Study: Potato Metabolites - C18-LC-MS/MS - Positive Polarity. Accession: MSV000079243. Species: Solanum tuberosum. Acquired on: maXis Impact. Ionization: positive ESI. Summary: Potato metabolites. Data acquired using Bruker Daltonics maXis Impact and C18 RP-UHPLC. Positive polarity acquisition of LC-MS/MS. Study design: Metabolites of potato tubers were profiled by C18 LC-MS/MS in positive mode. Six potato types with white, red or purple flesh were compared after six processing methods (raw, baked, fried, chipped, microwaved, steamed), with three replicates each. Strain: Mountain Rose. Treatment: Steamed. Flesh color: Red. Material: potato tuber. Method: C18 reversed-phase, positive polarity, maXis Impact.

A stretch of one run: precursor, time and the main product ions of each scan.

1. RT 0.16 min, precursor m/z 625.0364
393.971=4 / 455.986=4 / 475.991=4 / 477.989=7 / 540.005=16 / 541.008=4 / 558.017=5 / 622.028=100 / 623.031=36

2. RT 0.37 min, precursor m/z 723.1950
104.070=10 / 219.024=3 / 381.080=100 / 382.082=16 / 383.078=11 / 622.026=12

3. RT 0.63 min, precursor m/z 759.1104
54.031=7 / 91.052=8 / 103.051=8 / 121.064=55 / 122.071=9 / 129.060=6 / 135.029=5 / 136.064=6 / 138.090=14 / 152.057=47 / 153.058=9 / 156.093=6 / 220.097=5 / 257.170=5 / 292.066=6 / 308.098=5 / 346.054=12 / 346.148=5 / 348.058=5 / 394.162=9 / 395.974=6 / 403.026=5 / 409.071=6 / 417.244=7 / 419.090=6 / 425.267=8 / 436.755=7 / 458.996=6 / 528.264=5 / 532.906=7 / 560.223=6 / 622.029=100 / 623.032=25 / 623.992=5 / 676.178=5 / 728.457=6

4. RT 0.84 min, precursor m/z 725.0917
86.062=7 / 87.043=14 / 87.062=5 / 102.095=4 / 103.096=5 / 104.071=48 / 105.073=7 / 111.009=4 / 124.001=4 / 136.060=6 / 148.041=4 / 152.060=10 / 153.057=5 / 157.125=4 / 179.051=3 / 233.054=4 / 237.095=3 / 254.082=4 / 268.103=3 / 278.998=3 / 346.061=9 / 351.749=4 / 381.073=5 / 384.049=5 / 394.029=4 / 402.057=4 / 423.973=4 / 437.271=4 / 443.300=4 / 451.768=3 / 475.993=5 / 540.008=4 / 558.018=3 / 560.125=3 / 622.028=100 / 623.030=14

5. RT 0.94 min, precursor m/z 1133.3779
152.057=73 / 153.059=4 / 284.099=100 / 285.101=15 / 286.100=4 / 567.188=9

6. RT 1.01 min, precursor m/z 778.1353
103.054=3 / 113.034=4 / 114.033=4 / 120.080=59 / 121.085=8 / 131.045=3 / 149.059=9 / 166.086=83 / 167.087=10 / 168.092=3 / 176.996=9 / 195.005=5 / 227.066=16 / 274.971=3 / 288.032=4 / 289.022=100 / 290.025=10 / 291.028=5 / 306.048=13 / 307.032=21 / 352.988=5 / 386.019=7 / 386.999=19 / 465.006=8 / 483.018=12 / 484.010=4 / 500.042=3 / 501.030=38 / 502.030=8 / 503.031=5 / 504.271=4 / 524.052=3 / 557.187=3 / 612.071=7 / 613.053=25 / 614.058=5

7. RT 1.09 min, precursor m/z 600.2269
93.066=3 / 103.053=4 / 120.081=100 / 121.084=7 / 131.049=8 / 132.056=5 / 149.062=11 / 166.087=86 / 167.090=9 / 285.105=3 / 351.015=3 / 396.076=3

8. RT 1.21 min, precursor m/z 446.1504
84.040=7 / 86.098=8 / 109.106=8 / 112.075=6 / 120.038=5 / 129.098=7 / 130.092=7 / 133.053=5 / 135.031=7 / 148.082=8 / 152.056=100 / 152.158=6 / 154.047=7 / 154.119=6 / 156.090=7 / 156.117=5 / 157.055=9 / 158.093=9 / 162.028=5 / 166.968=6 / 167.114=6 / 185.115=5 / 220.060=10 / 233.052=5 / 235.011=5 / 249.104=5 / 265.123=7 / 266.073=10 / 274.199=5 / 283.088=6 / 289.040=6 / 290.048=7 / 301.071=5 / 345.002=5 / 393.180=6 / 444.298=10

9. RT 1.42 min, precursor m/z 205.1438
84.083=8 / 91.051=4 / 95.083=10 / 99.089=7 / 105.033=8 / 106.038=5 / 110.072=5 / 110.101=9 / 111.006=6 / 112.112=17 / 113.120=7 / 114.012=6 / 114.054=5 / 119.055=8 / 123.044=100 / 124.048=11 / 125.019=5 / 128.108=4 / 129.137=6 / 130.128=6 / 133.066=5 / 137.055=11 / 139.002=6 / 139.082=4 / 144.100=8 / 151.030=5 / 160.073=6 / 171.162=7 / 181.952=5

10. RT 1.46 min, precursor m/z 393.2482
84.090=13 / 120.081=100 / 121.080=8 / 122.090=9 / 123.006=10 / 129.102=25 / 130.083=35 / 135.087=7 / 136.111=9 / 137.043=7 / 137.059=6 / 139.042=7 / 145.030=8 / 146.134=10 / 147.110=36 / 148.116=6 / 149.022=9 / 159.096=8 / 163.039=20 / 164.042=17 / 181.102=10 / 187.095=7 / 193.143=7 / 197.112=7 / 207.023=7 / 212.083=6 / 219.150=62 / 246.078=6 / 246.177=29 / 247.179=7 / 248.148=7 / 252.002=7 / 259.968=10 / 288.270=7 / 316.999=9 / 323.131=6

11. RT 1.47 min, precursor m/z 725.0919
87.046=10 / 87.916=4 / 104.071=38 / 168.000=4 / 171.021=4 / 173.094=5 / 201.764=4 / 227.066=3 / 227.132=4 / 263.019=3 / 277.002=3 / 288.094=4 / 314.956=3 / 323.099=4 / 335.227=4 / 349.051=4 / 356.130=4 / 365.101=3 / 393.989=5 / 395.085=5 / 409.282=4 / 427.172=3 / 477.976=4 / 492.163=3 / 498.100=3 / 510.823=4 / 538.724=5 / 540.000=7 / 540.058=4 / 540.978=5 / 544.216=3 / 562.027=3 / 576.071=4 / 621.393=3 / 622.029=100 / 623.032=13

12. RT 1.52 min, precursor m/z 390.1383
89.040=4 / 120.081=9 / 129.100=3 / 130.085=5 / 135.044=13 / 137.061=3 / 139.037=5 / 145.026=12 / 147.112=4 / 149.023=9 / 163.039=100 / 164.041=13 / 219.148=4 / 246.178=4

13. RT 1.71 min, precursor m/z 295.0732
94.039=7 / 95.024=19 / 97.029=18 / 110.035=7 / 112.050=98 / 112.086=8 / 113.050=7 / 118.921=3 / 120.079=4 / 135.029=36 / 152.056=100 / 153.042=8 / 153.057=8 / 166.070=7

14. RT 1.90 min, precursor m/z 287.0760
95.023=7 / 97.028=10 / 98.033=3 / 112.051=90 / 119.035=9 / 136.062=100 / 137.062=6

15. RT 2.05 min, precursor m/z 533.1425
107.051=4 / 116.019=9 / 135.045=8 / 137.055=5 / 139.039=6 / 142.029=4 / 144.013=12 / 145.027=10 / 146.012=4 / 147.075=4 / 157.140=4 / 162.022=55 / 163.039=100 / 164.017=9 / 164.040=20 / 165.043=5 / 179.049=55 / 180.049=9 / 181.051=5 / 184.110=4 / 197.084=4 / 198.087=4 / 216.094=4 / 237.168=4 / 280.041=4 / 285.170=4 / 294.055=4 / 312.171=4 / 319.041=4 / 344.083=5 / 352.077=4 / 376.167=4 / 380.231=4 / 431.069=4 / 486.292=4 / 527.851=4

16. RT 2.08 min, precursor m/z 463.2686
84.044=13 / 111.059=11 / 124.109=10 / 129.102=18 / 136.097=10 / 139.047=12 / 139.097=10 / 158.094=11 / 181.062=26 / 183.156=13 / 186.129=18 / 191.114=10 / 209.054=11 / 219.093=11 / 226.085=20 / 236.147=12 / 237.132=11 / 250.159=9 / 254.166=12 / 315.203=11 / 331.178=11 / 342.215=17 / 347.219=10 / 362.206=10 / 371.206=15 / 382.209=10 / 387.715=10 / 396.233=14 / 396.736=14 / 405.236=11 / 419.238=23 / 427.747=26 / 428.248=13 / 454.757=17 / 455.256=24 / 463.272=100

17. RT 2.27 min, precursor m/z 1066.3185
109.027=7 / 121.028=68 / 121.051=7 / 139.036=7 / 169.053=11 / 170.049=11 / 179.048=14 / 189.033=9 / 193.050=8 / 241.071=9 / 245.062=8 / 258.105=7 / 259.063=7 / 265.072=9 / 267.087=36 / 271.061=7 / 283.079=20 / 289.070=26 / 290.080=10 / 308.090=100 / 309.094=12 / 310.087=9 / 315.063=12 / 353.085=11 / 428.128=9 / 435.129=8 / 436.135=10 / 444.109=8 / 454.147=22 / 455.152=9 / 470.149=8 / 596.152=9 / 606.156=10 / 759.205=7 / 920.272=14 / 1066.323=11

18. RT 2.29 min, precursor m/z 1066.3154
121.028=69 / 122.032=11 / 139.037=20 / 151.039=24 / 162.022=11 / 179.046=24 / 189.033=31 / 193.048=12 / 217.053=18 / 233.060=16 / 241.046=12 / 243.065=12 / 245.064=15 / 249.077=17 / 265.067=16 / 267.085=36 / 271.059=18 / 283.080=51 / 289.069=57 / 290.081=13 / 297.098=16 / 308.092=100 / 309.095=20 / 315.063=24 / 315.110=13 / 400.123=14 / 405.133=12 / 418.130=13 / 428.111=11 / 436.141=14 / 454.147=35 / 470.149=11 / 579.167=14 / 758.208=12 / 920.250=23 / 1066.320=23

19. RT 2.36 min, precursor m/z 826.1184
146.060=4 / 188.071=49 / 189.074=4 / 205.097=20 / 206.100=3 / 622.029=100 / 623.031=15

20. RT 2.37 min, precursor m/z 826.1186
146.060=3 / 188.071=38 / 189.074=5 / 205.097=20 / 622.029=100 / 623.031=16

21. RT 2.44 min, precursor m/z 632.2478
97.026=9 / 112.047=10 / 130.071=8 / 144.079=8 / 146.059=16 / 159.090=10 / 170.052=8 / 172.974=8 / 188.070=100 / 189.074=11 / 190.068=11 / 205.099=49 / 206.098=13 / 227.093=7 / 232.046=9 / 243.043=15 / 246.072=9 / 252.078=9 / 261.051=30 / 279.066=21 / 280.108=11 / 316.065=8 / 317.068=13 / 357.109=8 / 368.112=9 / 388.134=7 / 392.238=12 / 403.047=8 / 404.114=8 / 430.099=9 / 430.235=9 / 430.293=8 / 447.137=52 / 448.145=27 / 473.122=14 / 567.565=8

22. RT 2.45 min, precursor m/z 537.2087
118.069=5 / 130.071=5 / 144.083=6 / 146.060=38 / 159.091=11 / 170.060=3 / 176.124=3 / 188.070=100 / 189.076=23 / 190.087=7 / 205.095=20 / 261.054=4 / 262.056=4 / 279.074=3 / 314.127=3 / 389.982=5

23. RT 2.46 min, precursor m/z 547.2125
109.914=6 / 110.072=6 / 122.058=8 / 123.042=5 / 132.084=10 / 142.067=6 / 144.078=8 / 146.060=21 / 148.087=5 / 159.089=7 / 161.082=6 / 165.064=6 / 174.079=9 / 175.085=7 / 177.030=6 / 185.042=5 / 188.071=100 / 188.114=6 / 188.151=5 / 189.071=10 / 190.137=6 / 191.081=6 / 205.096=24 / 206.100=14 / 252.004=8 / 299.043=5 / 312.006=9 / 337.948=7 / 341.091=5 / 342.019=10 / 345.084=6 / 346.703=6 / 351.097=6 / 373.153=5 / 393.066=8 / 448.194=5

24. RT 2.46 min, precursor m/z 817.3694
146.058=4 / 188.071=58 / 189.074=8 / 205.097=100 / 206.100=15 / 306.140=3 / 409.184=5

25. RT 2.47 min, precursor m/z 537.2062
146.060=19 / 147.063=3 / 159.091=4 / 188.071=100 / 189.073=19 / 190.075=4 / 205.098=15

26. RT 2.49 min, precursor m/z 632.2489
139.040=14 / 144.092=11 / 146.060=14 / 150.080=9 / 169.030=9 / 188.071=100 / 189.074=10 / 189.099=15 / 205.098=42 / 206.100=14 / 207.102=10 / 216.051=9 / 217.061=9 / 217.093=11 / 243.046=10 / 247.042=12 / 249.057=10 / 261.061=14 / 267.017=11 / 279.068=13 / 316.057=8 / 334.081=8 / 347.022=9 / 355.099=15 / 386.014=8 / 413.707=9 / 414.253=14 / 427.119=7 / 431.102=15 / 447.137=30 / 448.133=7 / 449.132=9 / 452.985=9 / 469.161=9 / 500.117=8 / 514.957=9

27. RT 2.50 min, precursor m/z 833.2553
120.073=3 / 146.061=6 / 188.070=98 / 188.774=3 / 189.074=15 / 190.076=4 / 205.097=100 / 205.131=5 / 206.100=13 / 207.152=3 / 227.079=6 / 248.079=4 / 303.107=4 / 373.134=4 / 403.087=4 / 447.130=6 / 448.116=3 / 448.198=4 / 479.733=4 / 482.083=3

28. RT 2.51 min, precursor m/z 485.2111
118.064=3 / 143.070=5 / 143.111=3 / 144.079=9 / 146.060=22 / 159.090=3 / 170.058=5 / 188.071=100 / 189.073=20 / 205.097=31 / 206.099=6 / 302.007=4

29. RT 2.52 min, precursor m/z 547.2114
131.023=8 / 144.079=6 / 146.057=28 / 147.082=8 / 152.059=7 / 158.990=6 / 159.096=8 / 163.037=8 / 188.072=100 / 189.072=20 / 190.126=6 / 202.019=7 / 205.097=23 / 205.128=6 / 207.146=6 / 229.153=8 / 238.067=11 / 243.049=7 / 245.954=12 / 249.094=7 / 261.057=7 / 261.104=9 / 277.174=9 / 279.067=11 / 280.068=7 / 284.105=6 / 291.051=7 / 357.087=7 / 372.977=8 / 376.321=7 / 382.145=7 / 434.175=6 / 448.146=6 / 463.055=7 / 493.982=6 / 494.013=13

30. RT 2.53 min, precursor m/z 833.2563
84.044=4 / 146.059=4 / 188.070=100 / 189.076=13 / 190.071=4 / 190.870=4 / 205.097=98 / 206.100=21 / 218.922=3 / 227.080=3 / 261.062=3 / 363.082=3 / 441.038=3 / 447.033=5 / 447.136=7 / 582.014=4

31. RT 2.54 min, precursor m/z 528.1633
118.066=3 / 128.090=4 / 130.062=3 / 140.069=3 / 146.058=20 / 156.032=4 / 156.849=3 / 159.090=11 / 179.035=4 / 183.005=4 / 183.137=4 / 188.038=5 / 188.070=100 / 189.076=16 / 205.095=21 / 206.102=4 / 219.013=4 / 227.077=6 / 230.070=4 / 258.060=6 / 261.054=4 / 270.037=4 / 276.093=4 / 290.068=3 / 319.112=4 / 324.219=4 / 327.100=4 / 402.098=3 / 447.134=3

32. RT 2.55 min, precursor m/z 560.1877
116.053=4 / 116.072=3 / 118.065=7 / 119.071=3 / 132.083=6 / 146.059=17 / 159.095=11 / 188.070=100 / 188.127=3 / 189.074=18 / 190.074=4 / 205.097=22 / 206.102=10 / 249.946=3 / 257.103=4 / 269.160=4 / 320.164=4 / 355.096=3 / 356.077=3 / 423.230=5 / 429.745=4

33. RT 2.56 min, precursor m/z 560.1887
111.084=5 / 132.077=5 / 146.059=15 / 147.060=3 / 159.092=7 / 160.073=3 / 188.071=100 / 189.073=15 / 205.096=28 / 206.100=8 / 222.084=3 / 235.118=4

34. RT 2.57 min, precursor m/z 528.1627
97.030=7 / 112.046=5 / 118.056=5 / 118.071=6 / 125.010=5 / 130.060=3 / 132.086=4 / 133.098=4 / 144.083=18 / 145.085=4 / 146.059=22 / 147.062=4 / 159.092=10 / 162.021=3 / 163.045=6 / 171.056=4 / 183.105=3 / 188.072=100 / 188.108=6 / 189.073=19 / 205.098=34 / 205.148=5 / 236.052=4 / 243.050=5 / 244.055=5 / 260.059=5 / 261.052=6 / 271.064=5 / 299.962=4 / 304.039=4 / 307.994=3 / 312.164=3 / 314.089=4 / 338.204=4 / 356.911=3 / 430.120=4

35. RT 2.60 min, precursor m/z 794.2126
97.028=6 / 135.032=4 / 152.057=100 / 153.060=11 / 188.068=5 / 211.066=3 / 227.068=6 / 590.123=20 / 591.129=6

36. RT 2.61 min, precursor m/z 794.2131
97.027=13 / 113.041=3 / 135.041=4 / 152.056=100 / 153.059=5 / 181.053=5 / 188.079=3 / 189.080=3 / 205.095=4 / 309.039=4 / 512.015=3 / 512.987=3 / 590.121=26 / 591.124=8

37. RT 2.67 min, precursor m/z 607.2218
130.068=12 / 136.062=8 / 147.078=10 / 157.981=12 / 168.067=9 / 191.070=9 / 192.076=20 / 244.110=17 / 245.126=12 / 246.737=9 / 251.074=11 / 252.059=9 / 262.122=12 / 263.122=10 / 264.010=9 / 265.077=8 / 288.070=10 / 289.129=12 / 295.013=13 / 298.006=10 / 307.141=100 / 308.143=8 / 309.147=16 / 314.078=21 / 314.198=13 / 348.178=8 / 371.078=10 / 444.166=11 / 445.171=68 / 446.172=22 / 447.197=12 / 470.885=11 / 485.095=9 / 536.267=12 / 558.028=9 / 607.226=30

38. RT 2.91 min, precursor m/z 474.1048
84.080=4 / 86.098=5 / 88.037=5 / 102.056=4 / 118.086=5 / 122.014=4 / 129.107=4 / 149.002=4 / 151.040=4 / 163.032=4 / 167.076=4 / 172.049=6 / 174.077=5 / 177.054=4 / 179.032=11 / 181.944=4 / 183.967=6 / 188.971=5 / 189.006=3 / 189.214=4 / 194.968=6 / 195.011=100 / 196.013=15 / 197.005=15 / 199.068=4 / 199.087=5 / 201.115=4 / 203.060=3 / 213.005=4 / 217.075=4 / 228.101=3 / 240.034=6 / 300.051=5 / 324.104=4 / 347.230=6 / 366.036=4

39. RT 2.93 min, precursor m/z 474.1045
81.907=5 / 86.098=5 / 88.039=6 / 120.056=5 / 121.014=8 / 122.016=4 / 133.065=6 / 147.111=8 / 148.999=5 / 151.043=5 / 152.047=6 / 155.051=4 / 173.129=4 / 179.057=5 / 181.060=4 / 185.058=4 / 188.130=4 / 194.025=6 / 195.012=100 / 196.014=23 / 196.061=5 / 197.008=11 / 199.071=7 / 202.078=5 / 208.976=5 / 215.047=4 / 217.080=5 / 219.010=5 / 253.118=5 / 260.195=8 / 274.074=4 / 277.005=7 / 289.036=7 / 320.058=6 / 328.129=5 / 334.106=6

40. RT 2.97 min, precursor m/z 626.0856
112.049=5 / 126.992=3 / 309.953=5 / 331.952=3 / 393.966=4 / 415.977=3 / 475.991=4 / 477.987=8 / 478.987=7 / 479.995=3 / 540.003=8 / 541.008=12 / 542.013=5 / 558.015=4 / 559.016=5 / 560.016=4 / 622.031=12 / 623.031=100 / 624.033=37
